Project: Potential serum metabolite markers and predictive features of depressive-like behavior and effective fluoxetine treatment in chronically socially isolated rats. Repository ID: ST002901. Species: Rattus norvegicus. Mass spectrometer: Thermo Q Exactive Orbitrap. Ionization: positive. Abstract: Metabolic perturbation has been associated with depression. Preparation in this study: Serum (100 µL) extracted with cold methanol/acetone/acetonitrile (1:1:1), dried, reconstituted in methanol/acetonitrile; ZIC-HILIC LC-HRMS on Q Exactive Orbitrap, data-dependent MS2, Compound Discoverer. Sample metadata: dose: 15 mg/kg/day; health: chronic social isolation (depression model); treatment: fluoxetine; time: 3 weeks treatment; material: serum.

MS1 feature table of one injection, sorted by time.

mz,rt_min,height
151.0864,4.66,2.7e5
248.0694,4.66,2.7e5
317.1852,4.66,2.1e5
268.1032,4.66,1.9e5
498.2875,4.66,1.6e5
478.1053,4.66,9.4e4
106.0650,4.66,9.0e4
231.0428,4.66,8.8e4
708.1400,4.66,8.5e4
462.2661,4.66,6.3e4
183.0684,4.66,5.7e4
369.3829,4.66,5.7e4
338.2315,4.66,4.7e4
328.3198,4.66,3.9e4
313.0958,4.66,3.3e4
374.2892,4.66,3.2e4
334.1111,4.66,2.5e4
428.0633,4.66,2.4e4
520.2693,4.66,2.4e4
238.1425,4.66,2.2e4
214.0162,4.66,1.7e4
136.0392,4.71,3.2e5
150.1276,4.71,2.2e5
234.0061,4.71,1.3e5
251.0323,4.71,6.5e4
215.9957,4.71,5.5e4
245.0913,4.71,5.2e4
257.9797,4.71,5.1e4
61.0415,4.71,4.7e4
330.1653,4.71,3.9e4
364.1777,4.71,3.2e4
163.0615,4.71,3.1e4
227.1022,4.71,2.1e4
391.2833,4.71,2.0e4
83.0433,4.71,2.0e4
101.0725,4.71,1.7e4
121.0395,4.77,6.8e5
144.0653,4.77,3.8e5
406.3520,4.77,3.5e5
151.1228,4.77,3.0e5
297.1009,4.77,2.9e5
154.0496,4.77,1.7e5
131.0450,4.77,1.4e5
139.0552,4.77,7.7e4
370.3309,4.77,5.2e4
156.0417,4.77,4.7e4
237.1214,4.77,4.1e4
447.2302,4.77,4.0e4
280.0842,4.77,3.7e4
81.0471,4.77,3.7e4
300.2893,4.77,3.2e4
189.0800,4.77,3.0e4
291.1544,4.77,2.6e4
89.0708,4.77,2.2e4
356.3512,4.77,1.9e4
118.0861,4.82,5.0e5
306.2631,4.82,4.0e5
137.0456,4.82,3.5e5
209.0724,4.82,3.4e5
342.3357,4.82,2.2e5
184.0967,4.82,1.8e5
182.1537,4.82,1.2e5
191.0812,4.82,1.1e5
366.3359,4.82,1.0e5
140.0472,4.82,9.6e4
331.2119,4.82,8.2e4
199.1441,4.82,5.9e4
171.1378,4.82,5.7e4
372.3465,4.82,5.5e4
296.1157,4.82,4.4e4
93.0446,4.82,4.0e4
276.0971,4.82,3.0e4
200.2005,4.82,2.5e4
99.0633,4.82,2.3e4
143.1178,4.82,2.0e4
308.1167,4.88,1.9e5
125.1072,4.88,5.7e4
278.1052,4.88,3.9e4
159.1239,4.88,3.6e4
122.0842,4.88,2.2e4
377.2076,4.88,2.1e4
158.1539,4.88,2.0e4
91.0583,4.88,1.8e4
206.0730,4.88,1.6e4
176.1644,4.93,4.9e4
345.1219,4.93,2.9e4
196.0965,4.93,2.8e4
219.1740,4.99,9.2e5
102.0661,4.99,7.3e5
116.0704,4.99,6.3e5
88.0392,4.99,6.3e5
423.2742,4.99,2.9e5
291.0486,4.99,1.8e5
129.0181,4.99,1.5e5
199.0211,4.99,1.4e5
340.2508,4.99,1.4e5
325.0846,4.99,1.4e5
585.2694,4.99,1.3e5
225.1229,4.99,1.0e5
280.1536,4.99,1.0e5
